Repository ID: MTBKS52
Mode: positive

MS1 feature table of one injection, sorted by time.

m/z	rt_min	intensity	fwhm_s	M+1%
660.633	16.37	1.0e2	4	-
630.595	16.37	1.0e2	7	-
522.495	16.37	8.1e1	5	-
560.513	16.37	7.3e1	8	-
589.552	16.37	6.7e1	4	-
690.694	16.37	6.6e1	4	-
525.520	16.37	5.3e1	4	-
518.461	16.37	4.5e1	3	-
695.681	16.37	3.4e1	4	-
802.814	16.37	2.2e1	3	-
538.526	16.38	1.1e2	9	-
660.645	16.38	9.3e1	11	-
628.580	16.38	6.9e1	7	-
654.621	16.38	6.5e1	6	-
686.654	16.39	7.0e1	6	-
533.491	16.39	3.9e1	4	-
500.489	16.39	3.4e1	4	-
577.546	16.40	6.7e1	4	-
520.489	16.40	6.5e1	13	-
702.684	16.40	5.8e1	3	-
143.962	16.40	3.4e1	4	-
526.526	16.41	9.4e1	10	-
144.987	16.41	9.1e1	44	-
551.544	16.41	7.0e1	10	-
643.291	16.41	9.9e1	3	-
523.501	16.41	5.4e1	4	-
336.329	16.41	3.8e1	5	-
763.496	16.41	1.2e1	5	-
616.583	16.42	1.0e2	6	-
338.345	16.42	4.5e1	3	-
730.721	16.42	4.5e1	4	-
794.538	16.42	2.2e1	4	-
490.445	16.42	1.9e1	4	-
728.697	16.43	4.2e1	4	-
711.670	16.43	2.5e1	6	-
617.579	16.44	7.0e1	7	-
631.589	16.44	6.9e1	3	-
747.748	16.44	2.3e1	4	-
589.541	16.45	7.3e1	6	-
679.683	16.45	6.7e1	7	-
521.481	16.45	3.5e1	5	-
770.830	16.45	2.6e1	5	-
100.510	16.45	1.9e1	2	-
579.565	16.46	9.2e1	9	-
676.662	16.46	8.7e1	10	-
706.711	16.46	5.4e1	9	-
595.589	16.46	9.4e1	4	-
574.531	16.46	8.4e1	7	-
522.505	16.46	7.9e1	6	-
700.661	16.46	6.8e1	6	-
702.669	16.46	6.2e1	4	-
537.518	16.46	5.5e1	7	-
588.548	16.47	1.0e2	5	-
524.526	16.47	1.0e2	5	-
591.564	16.47	8.6e1	11	-
736.725	16.47	4.2e1	5	-
533.470	16.47	3.5e1	3	-
600.546	16.48	6.5e1	6	-
146.987	16.48	4.6e1	6	-
544.490	16.48	4.2e1	4	-
646.617	16.49	1.1e2	9	-
672.643	16.49	8.8e1	4	-
397.332	16.49	8.7e1	4	-
510.506	16.49	8.6e1	4	-
642.581	16.49	7.1e1	10	-
585.501	16.49	3.6e1	4	-
338.336	16.49	3.3e1	6	-
471.352	16.49	2.4e1	7	-
170.095	16.49	2.2e1	5	-
603.562	16.50	8.8e1	23	-
525.518	16.50	5.3e1	5	-
685.625	16.50	4.7e1	4	-
621.611	16.51	1.0e2	12	-
607.592	16.51	9.4e1	3	-
626.594	16.51	7.8e1	7	-
649.642	16.51	7.6e1	6	-
560.521	16.51	7.1e1	7	-
103.957	16.51	3.4e1	6	-
472.500	16.51	1.9e1	6	-
610.187	16.51	6.7e1	4	-
710.663	16.51	3.6e1	6	-
509.498	16.51	2.6e1	4	-
579.555	16.52	9.5e1	3	-
690.684	16.52	7.9e1	6	-
601.547	16.52	5.3e1	3	-
486.497	16.52	2.4e1	5	-
647.635	16.53	7.7e1	5	-
663.636	16.53	6.6e1	6	-
659.629	16.53	6.3e1	7	-
586.530	16.53	6.3e1	16	-
655.589	16.53	4.9e1	8	-
129.989	16.53	2.7e1	5	-
401.933	16.53	2.2e1	3	-
610.635	16.54	1.1e2	5	-
570.596	16.54	4.4e1	4	-
559.499	16.54	3.8e1	4	-
722.576	16.54	2.2e1	4	-
667.674	16.55	4.6e1	6	-
115.089	16.55	4.5e1	7	-
593.580	16.56	8.9e1	7	-
674.653	16.56	8.9e1	8	-
688.667	16.56	6.6e1	3	-
548.518	16.57	9.7e1	7	-
662.648	16.57	9.8e1	4	-
619.597	16.57	8.2e1	6	-
628.584	16.57	7.4e1	8	-
748.769	16.57	4.1e1	5	-
565.556	16.58	7.3e1	5	-
136.028	16.58	2.8e1	4	-
605.574	16.59	9.3e1	12	-
551.533	16.59	7.2e1	10	-
597.611	16.59	6.1e1	4	-
740.683	16.59	3.5e1	7	-
338.353	16.59	3.0e1	4	-
469.933	16.59	2.9e1	5	-
516.448	16.59	2.7e1	4	-
554.565	16.60	1.0e2	6	-
610.615	16.60	1.0e2	8	-
574.527	16.60	9.2e1	16	-
588.548	16.60	8.9e1	7	-
635.614	16.60	8.3e1	6	-
616.575	16.61	1.1e2	12	-
623.619	16.61	8.9e1	4	-
676.666	16.61	8.8e1	6	-
656.611	16.61	7.2e1	3	-
566.889	16.61	4.5e1	6	-
567.562	16.62	1.0e2	16	-
647.619	16.62	8.2e1	3	-
577.540	16.62	7.2e1	4	-
659.603	16.62	6.2e1	4	-
532.483	16.62	5.2e1	4	-
498.907	16.62	3.6e1	4	-
524.514	16.62	9.8e1	4	-
510.501	16.62	8.4e1	10	-
683.624	16.62	4.5e1	5	-
558.490	16.62	4.5e1	3	-
585.575	16.62	3.0e1	5	-
650.652	16.63	1.1e2	3	-
662.663	16.63	9.3e1	6	-
548.522	16.63	8.6e1	3	-
698.656	16.63	4.3e1	3	-
728.712	16.63	4.1e1	4	-
734.812	16.63	3.3e1	4	-
401.917	16.63	2.3e1	3	-
383.300	16.63	1.7e1	4	-
500.509	16.64	2.9e1	7	-
602.563	16.65	9.5e1	7	-
607.596	16.65	9.5e1	6	-
615.549	16.65	6.3e1	3	-
598.513	16.65	4.6e1	5	-
571.497	16.65	2.8e1	3	-
158.969	16.66	8.6e1	17	-
279.161	16.66	7.3e1	4	-
595.586	16.67	9.1e1	6	-
588.554	16.67	8.1e1	2	-
498.499	16.67	5.0e1	4	-
170.105	16.67	2.0e1	5	-
838.872	16.67	1.8e1	6	-
624.638	16.68	1.0e2	5	-
563.533	16.68	6.8e1	8	-
671.620	16.68	5.9e1	10	-
399.311	16.68	4.1e1	6	-
626.647	16.68	3.7e1	5	-
675.634	16.68	4.6e1	3	-
660.646	16.69	1.0e2	7	-
629.578	16.69	6.2e1	6	-
673.887	16.69	1.3e1	3	-
744.739	16.70	3.8e1	3	-
672.652	16.71	8.8e1	6	-
584.609	16.71	4.6e1	4	-
736.753	16.71	3.3e1	6	-
579.566	16.72	8.7e1	3	-
655.598	16.72	4.5e1	3	-
497.495	16.72	2.8e1	7	-
554.572	16.73	9.9e1	3	-
633.605	16.73	8.3e1	6	-
687.644	16.73	6.7e1	5	-
675.658	16.73	6.2e1	4	-
700.669	16.73	5.9e1	4	-
742.695	16.73	3.8e1	4	-
757.667	16.73	1.8e1	3	-
593.581	16.73	9.2e1	9	-
512.507	16.73	6.4e1	5	-
555.565	16.73	5.6e1	5	-
689.672	16.73	5.3e1	4	-
728.682	16.73	4.3e1	6	-
506.448	16.73	4.1e1	4	-
715.663	16.73	3.7e1	4	-
492.446	16.73	3.0e1	3	-
147.937	16.74	2.9e1	4	-
688.679	16.75	1.0e2	8	-
619.592	16.75	9.2e1	6	-
663.646	16.75	9.2e1	7	-
591.556	16.75	8.2e1	3	-
692.691	16.75	7.7e1	5	-
510.494	16.75	7.3e1	5	51
362.929	16.75	6.9e1	11	-
615.563	16.75	6.3e1	7	-
570.451	16.75	3.2e1	4	-
136.019	16.75	2.4e1	4	-
